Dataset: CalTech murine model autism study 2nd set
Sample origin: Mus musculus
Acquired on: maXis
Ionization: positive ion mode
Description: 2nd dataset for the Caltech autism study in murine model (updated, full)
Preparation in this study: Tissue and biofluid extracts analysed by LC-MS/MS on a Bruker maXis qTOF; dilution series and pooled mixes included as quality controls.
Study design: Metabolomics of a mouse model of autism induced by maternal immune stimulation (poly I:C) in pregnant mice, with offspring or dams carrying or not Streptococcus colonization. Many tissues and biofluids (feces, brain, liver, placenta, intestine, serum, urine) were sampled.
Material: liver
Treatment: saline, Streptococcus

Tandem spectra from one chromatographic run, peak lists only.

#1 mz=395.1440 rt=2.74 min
**major (25-100%)** 152.071	180.065
**minor (0-25%)** 153.081	181.069	182.998	194.098	198.076	208.062	210.054	218.082	220.061	227.034	263.085	292.125	294.053	306.054	316.663	368.429	378.128	393.121	393.170	393.219

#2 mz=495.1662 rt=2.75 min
**major (25-100%)** 136.062	298.098
**minor (0-25%)** 119.038	137.066	145.033	167.003	182.054	194.992	204.081	205.081	230.143	238.044	240.088	276.090	290.082	295.190	299.058	299.102	300.109	329.185	374.156	493.117

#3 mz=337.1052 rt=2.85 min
**major (25-100%)** 337.102
**minor (0-25%)** 127.038	136.077	146.044	146.063	149.024	172.010	178.045	182.059	192.079	208.102	211.133	233.032	245.055	246.097	252.057	276.100	298.091	310.129	319.087	319.171	324.403

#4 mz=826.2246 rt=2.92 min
**major (25-100%)** 437.148	503.166	826.230
**minor (0-25%)** 75.022	164.071	183.095	184.094	213.126	231.040	243.044	263.060	274.095	317.069	335.079	342.114	358.651	439.146	480.176	505.158	535.132	772.132	772.223

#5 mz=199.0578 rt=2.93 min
**major (25-100%)** 152.070	180.066	199.059
**minor (0-25%)** 101.003	111.021	119.089	122.063	144.971	151.060	181.073	191.021

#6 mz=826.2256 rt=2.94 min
**major (25-100%)** 503.164	826.227
**minor (0-25%)** 164.068	177.032	205.097	213.125	220.065	245.049	259.112	260.119	293.099	294.107	357.085	382.210	402.097	535.110	667.119	710.276	728.263	742.167	808.213	823.286

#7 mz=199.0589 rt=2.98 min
**major (25-100%)** 199.061
**minor (0-25%)** 122.023	134.064	146.950	147.033	149.005	151.029	152.035	152.062	153.088	164.982	170.039	174.981	175.118	180.066

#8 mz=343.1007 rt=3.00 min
**major (25-100%)** 343.097
**minor (0-25%)** 135.048	136.058	137.047	151.010	152.072	156.075	181.047	185.036	192.064	192.989	234.072	246.100	276.088	306.140	321.093	325.144	334.102	341.056	341.092	341.199	341.255

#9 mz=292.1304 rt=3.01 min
**major (25-100%)** 200.087	274.121
**minor (0-25%)** 116.048	118.063	120.064	127.037	148.053	151.034	155.064	157.063	159.000	172.086	201.084	205.097	218.091	227.034	228.094	244.093	246.121	273.000	276.126	290.103

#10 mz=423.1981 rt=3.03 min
**major (25-100%)** 238.079	244.118	387.186	399.984	405.191	423.200
**minor (0-25%)** 128.107	162.056	176.070	198.114	208.060	224.097	283.117	308.063	339.158	345.103	402.455	405.150	405.674	409.741	420.991	421.075

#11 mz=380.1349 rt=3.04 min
**major (25-100%)** 380.133
**minor (0-25%)** 85.028	120.078	142.051	149.058	166.044	205.051	210.060	230.132	233.122	236.094	252.096	254.106	299.986	322.013	353.200	362.116	364.129	366.090	367.194	371.225	378.189

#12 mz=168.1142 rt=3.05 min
**major (25-100%)** 168.112
**minor (0-25%)** 137.016	141.036	144.962	145.006	145.048	146.024	147.001	152.084	153.094	158.022	159.029

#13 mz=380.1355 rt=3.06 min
**major (25-100%)** 254.111	362.127	380.135
**minor (0-25%)** 95.046	113.079	127.037	145.053	170.086	171.084	177.043	188.070	191.784	203.078	205.045	206.083	217.063	220.084	236.092	269.099	301.094	327.102	336.156

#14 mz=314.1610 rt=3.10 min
**major (25-100%)** 314.162
**minor (0-25%)** 120.080	123.055	127.043	137.051	149.062	174.107	182.108	183.096	199.116	200.091	203.090	203.110	209.085	219.064	224.090	252.078	261.067	305.936	309.797	312.125	312.187

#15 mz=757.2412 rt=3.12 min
**major (25-100%)** 271.081
**minor (0-25%)** 127.040	145.053	150.092	163.058	165.055	223.058	235.062	253.068	272.082	274.104	285.117	325.106	349.097	414.159	415.126	433.129	585.193	667.185	740.257	744.722	757.245

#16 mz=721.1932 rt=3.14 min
**major (25-100%)** 127.039	235.022	289.083	397.114	719.250	721.183
**minor (0-25%)** 85.030	145.049	163.063	177.029	192.066	231.040	238.072	259.080	271.082	323.074	431.124	559.167	628.134	703.173	704.173	718.308

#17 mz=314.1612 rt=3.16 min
**major (25-100%)** 314.159
**minor (0-25%)** 84.051	85.027	120.083	136.068	137.047	149.060	171.095	188.126	200.183	219.068	222.012	223.099	227.172	238.081	240.090	248.103	268.140	296.109	307.671	312.102	312.147

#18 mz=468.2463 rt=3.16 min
**major (25-100%)** 466.180	468.245
**minor (0-25%)** 136.065	155.088	171.115	189.084	199.107	251.108	256.129	271.102	282.134	305.173	335.176	342.127	352.172	353.181	400.241	416.203	465.147	465.189	466.125	466.220

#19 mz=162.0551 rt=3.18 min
**major (25-100%)** 134.062	162.054
**minor (0-25%)** 99.038	106.067	116.048	117.056	143.018	144.046	145.033	145.050

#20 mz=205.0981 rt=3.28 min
**major (25-100%)** 205.100
**minor (0-25%)** 98.055	108.047	132.079	137.072	147.070	149.071	163.057	177.098	178.105	179.012	185.025	186.097	187.145

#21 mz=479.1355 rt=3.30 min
**major (25-100%)** 136.061	178.050	479.137
**minor (0-25%)** 106.064	119.036	134.062	137.060	150.056	179.054	196.062	298.072	308.058	326.069	344.081	346.083	460.190	461.137	461.192	463.179	476.170	477.171	477.263

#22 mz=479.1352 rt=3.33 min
**major (25-100%)** 102.055	127.038	136.062	174.062	178.050	196.063	464.238	470.236	476.269	477.177	477.254	479.131
**minor (0-25%)** 110.060	189.042	228.093	318.114	344.086	459.178	462.171	470.908	471.206	476.236

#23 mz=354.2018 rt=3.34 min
**major (25-100%)** 354.203
**minor (0-25%)** 84.042	100.075	117.104	127.041	130.053	137.051	163.126	164.105	174.062	187.120	224.090	231.113	249.127	290.192	292.205	308.200	334.152	336.156	336.195	345.151	352.140

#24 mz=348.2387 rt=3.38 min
**major (25-100%)** 123.117	348.238
**minor (0-25%)** 109.100	110.065	127.038	136.067	137.063	151.115	169.124	172.049	187.058	194.117	211.088	215.083	239.087	257.091	285.133	301.121	329.113	331.123	344.211	346.144

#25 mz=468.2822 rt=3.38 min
**major (25-100%)** 169.134	195.092	197.129	272.160	285.124	303.136	369.214	465.186	466.192	468.281
**minor (0-25%)** 126.054	127.041	213.124	230.076	237.083	286.127	304.138	322.131	336.159	370.217	452.197	459.235

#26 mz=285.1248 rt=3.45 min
**major (25-100%)** 84.042	110.059	112.088	130.055	138.075	157.098	164.072	165.057	176.115	187.074	194.108	195.090	206.085	207.096	208.102	214.096	217.102	219.090	224.088	230.102	268.067	283.107

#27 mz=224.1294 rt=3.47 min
**major (25-100%)** 224.130
**minor (0-25%)** 97.062	122.091	126.052	127.038	136.057	138.019	150.091	152.095	164.070	178.088	180.085	182.094	182.944	185.091	188.065	205.069	206.042	206.103	207.085	208.111	219.019

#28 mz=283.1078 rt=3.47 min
**major (25-100%)** 115.050	121.045	124.044	135.094	136.067	146.064	156.078	164.108	169.068	182.083	192.068	210.107	211.069	228.084	237.124	249.085	264.129	265.100	266.112	275.111	281.170	281.190

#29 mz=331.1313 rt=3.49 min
**major (25-100%)** 331.130
**minor (0-25%)** 81.033	126.090	137.048	149.055	152.071	167.059	167.876	168.063	175.084	178.087	192.070	209.103	240.071	243.052	251.119	285.118	306.707	329.076	329.116	329.155	329.205

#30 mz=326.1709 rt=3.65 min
**major (25-100%)** 182.131	326.173
**minor (0-25%)** 139.075	148.074	154.049	181.047	189.091	197.087	203.074	210.076	215.062	216.079	235.143	238.110	250.074	250.124	280.165	305.098	307.142	308.158	310.095	324.137

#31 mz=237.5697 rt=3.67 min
**major (25-100%)** 81.034	122.057	132.047	136.076	137.061	152.073	160.076	162.110	164.082	172.082	181.135	191.084	192.061	194.080	202.022	206.098	207.027	208.050	212.024	226.059	229.074	234.043

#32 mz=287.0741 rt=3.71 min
**major (25-100%)** 287.075
**minor (0-25%)** 113.057	116.069	123.043	141.102	144.098	150.056	172.081	177.064	186.074	191.075	204.105	207.067	239.085	240.044	240.140	242.090	242.137	267.083	267.105	274.041	285.093

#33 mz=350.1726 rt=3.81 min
**major (25-100%)** 290.152	350.177
**minor (0-25%)** 133.070	160.082	176.079	200.073	216.149	222.150	244.138	258.127	261.139	270.042	291.156	292.109	314.104	314.154	330.073	330.157	331.106	332.167	348.125	348.174

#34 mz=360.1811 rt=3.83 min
**major (25-100%)** 360.181
**minor (0-25%)** 127.039	166.068	166.083	170.120	185.086	211.097	216.125	254.154	263.182	298.139	299.156	300.158	322.163	323.171	341.171	342.180	343.102	354.215	358.105	358.128	358.200

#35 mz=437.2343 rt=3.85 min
**major (25-100%)** 437.236
**minor (0-25%)** 85.027	124.038	136.058	182.081	200.072	210.085	211.146	215.053	230.144	260.135	263.103	271.203	272.127	297.106	398.993	405.208	417.140	422.152	434.958	435.176	435.205

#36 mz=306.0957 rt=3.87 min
**major (25-100%)** 306.096
**minor (0-25%)** 108.080	163.076	181.039	191.074	194.111	195.024	195.062	200.139	201.098	206.108	222.065	238.110	240.121	247.108	259.105	288.084	290.102	299.190	304.056	304.122	304.211

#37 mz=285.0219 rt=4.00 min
**major (25-100%)** 156.012
**minor (0-25%)** 92.050	136.993	153.055	155.967	161.094	170.078	183.072	212.073	228.059	241.106	249.981	252.060	266.101	267.111	267.191	268.096	273.062	274.045	281.341	283.115	283.158

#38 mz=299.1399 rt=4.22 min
**major (25-100%)** 299.140
**minor (0-25%)** 107.053	108.047	116.071	134.097	145.007	148.081	148.111	155.068	158.117	162.091	173.108	175.039	176.108	199.136	210.072	215.068	253.161	270.140	271.148	280.106	297.114

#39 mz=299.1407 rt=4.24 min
**major (25-100%)** 299.139
**minor (0-25%)** 83.111	99.055	116.069	134.095	135.079	137.049	140.071	163.130	165.080	176.110	183.087	195.088	201.006	220.103	225.077	238.108	255.102	267.123	281.093	297.120	297.224

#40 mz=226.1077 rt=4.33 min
**major (25-100%)** 180.106
**minor (0-25%)** 108.043	121.062	125.045	126.053	134.086	138.057	138.091	149.053	160.078	161.099	162.094	178.020	182.117	182.949	184.102	184.990	186.072	197.995	198.096	208.086	209.115

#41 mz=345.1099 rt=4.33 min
**major (25-100%)** 219.080	245.119	299.111	327.093	343.135	345.113
**minor (0-25%)** 125.066	163.070	167.111	179.062	218.110	221.078	237.066	237.109	263.079	274.144	302.101	309.085	317.111	326.128	334.105	343.105

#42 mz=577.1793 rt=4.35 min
**major (25-100%)** 207.067	235.061	559.175
**minor (0-25%)** 86.094	127.040	145.050	169.100	179.072	205.053	228.106	236.069	253.065	325.118	397.111	402.160	443.121	560.164	562.196	574.222	574.302	575.641	577.182

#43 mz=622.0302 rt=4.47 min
**major (25-100%)** 622.030
**minor (0-25%)** 162.021	162.059	208.062	238.072	256.082	267.938	274.095	329.960	349.970	351.958	455.999	475.990	477.994	540.008	540.203	558.027	570.213	574.767	606.233	607.233	619.312

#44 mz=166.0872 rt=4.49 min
**major (25-100%)** 166.090
**minor (0-25%)** 84.959	88.050	93.070	116.006	120.074	123.116	123.956	133.050	134.060	139.027	139.110	143.996	148.057	148.082	149.079	151.095

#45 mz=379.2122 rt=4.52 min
**major (25-100%)** 121.064	379.208
**minor (0-25%)** 86.097	88.029	107.085	140.031	182.101	222.073	236.078	245.083	250.106	260.130	262.053	277.140	294.193	305.088	317.066	325.196	326.675	343.186	345.096	377.163

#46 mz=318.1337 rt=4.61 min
**major (25-100%)** 182.096	209.084	228.098	240.108	258.124	318.135
**minor (0-25%)** 85.058	107.049	174.061	181.088	208.117	212.107	214.140	227.135	229.101	247.114	248.152	254.121	275.090	299.212	310.100	316.131

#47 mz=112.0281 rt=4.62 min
**major (25-100%)** 112.027
**minor (0-25%)** 75.009	90.089	93.019	99.019	102.031	103.022

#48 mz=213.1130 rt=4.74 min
**major (25-100%)** 213.111
**minor (0-25%)** 85.028	106.033	108.040	115.039	127.040	131.931	139.062	157.073	162.007	167.012	167.105	168.040	184.046	184.073	194.079	195.097	195.130	211.049

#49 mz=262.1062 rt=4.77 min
**major (25-100%)** 262.104
**minor (0-25%)** 132.001	148.010	148.078	149.016	167.026	169.025	170.965	173.988	186.982	187.134	195.106	205.073	208.070	216.108	219.088	219.978	224.196	236.104	239.050	244.095	245.035

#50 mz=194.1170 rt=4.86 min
**major (25-100%)** 194.120
**minor (0-25%)** 97.989	110.059	116.960	119.001	126.057	130.841	152.046	154.083	165.112	188.022

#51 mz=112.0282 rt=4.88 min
**major (25-100%)** 112.027
**minor (0-25%)** 84.016	91.016	93.018	99.018	100.029

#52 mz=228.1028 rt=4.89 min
**major (25-100%)** 182.098	228.100
**minor (0-25%)** 109.100	115.050	139.073	140.044	163.092	165.042	165.068	165.792	167.077	168.077	173.037	175.032	180.081	181.122	183.111	188.045	191.082	196.066	209.062	225.041

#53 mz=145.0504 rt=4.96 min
**major (25-100%)** 145.048
**minor (0-25%)** 84.960	97.029	99.025	99.039	101.009	113.026	119.017	122.019	126.061	127.035

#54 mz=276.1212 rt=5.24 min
**major (25-100%)** 276.123
**minor (0-25%)** 112.989	131.047	135.116	144.041	182.828	189.097	193.074	221.060	228.107	229.039	229.108	230.992	237.997	241.151	243.107	249.069	254.967	256.266	257.189	258.154	260.166

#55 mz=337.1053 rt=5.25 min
**major (25-100%)** 337.107
**minor (0-25%)** 81.073	119.086	131.049	137.097	147.116	167.112	174.118	176.121	191.148	193.120	196.095	211.134	248.076	269.135	271.174	290.180	294.195	318.132	319.288	323.185	335.188

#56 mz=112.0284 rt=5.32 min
**major (25-100%)** 99.021	112.029
**minor (0-25%)** 75.011	88.019	90.017	93.007	93.021	102.024	105.868	105.963	106.051	106.103	109.012	109.028

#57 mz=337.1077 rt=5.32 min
**major (25-100%)** 337.104
**minor (0-25%)** 123.058	145.055	149.058	162.016	198.969	223.047	225.160	247.151	255.177	258.954	276.119	279.128	315.090	315.154	317.187	319.041	319.283	320.144	335.117	335.150	335.174

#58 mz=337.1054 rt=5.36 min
**major (25-100%)** 337.108
**minor (0-25%)** 109.096	137.025	160.124	169.067	184.031	218.084	219.056	235.091	238.072	246.039	250.175	251.093	257.000	262.912	276.119	281.729	283.167	317.222	329.679	335.146	335.200

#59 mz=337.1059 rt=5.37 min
**major (25-100%)** 337.104
**minor (0-25%)** 95.086	96.089	107.088	134.103	151.008	151.110	181.010	196.104	208.145	235.018	235.134	237.037	249.030	262.118	263.015	281.100	290.757	292.250	329.158	335.153	335.181

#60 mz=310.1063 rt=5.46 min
**major (25-100%)** 310.110
**minor (0-25%)** 112.054	127.035	136.071	140.050	148.112	156.143	180.972	239.041	239.096	249.068	262.122	263.081	265.123	266.129	267.076	282.132	284.157	290.142	291.216	292.810	308.223

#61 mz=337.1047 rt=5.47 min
**major (25-100%)** 337.105
**minor (0-25%)** 118.086	148.115	166.132	177.113	191.025	200.153	204.099	261.206	263.013	265.192	288.128	290.122	293.054	293.132	307.200	317.212	318.212	319.226	321.213	329.165	335.177

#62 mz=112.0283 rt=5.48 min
**major (25-100%)** 93.021	99.020	112.028
**minor (0-25%)** 75.009	93.084	94.022	97.011	98.009	98.959	102.026

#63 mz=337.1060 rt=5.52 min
**major (25-100%)** 148.111	321.184	337.102
**minor (0-25%)** 123.053	146.011	151.100	159.116	175.113	176.108	189.084	194.117	207.119	244.103	249.124	275.191	289.170	293.190	302.100	308.074	328.096	335.186	335.221
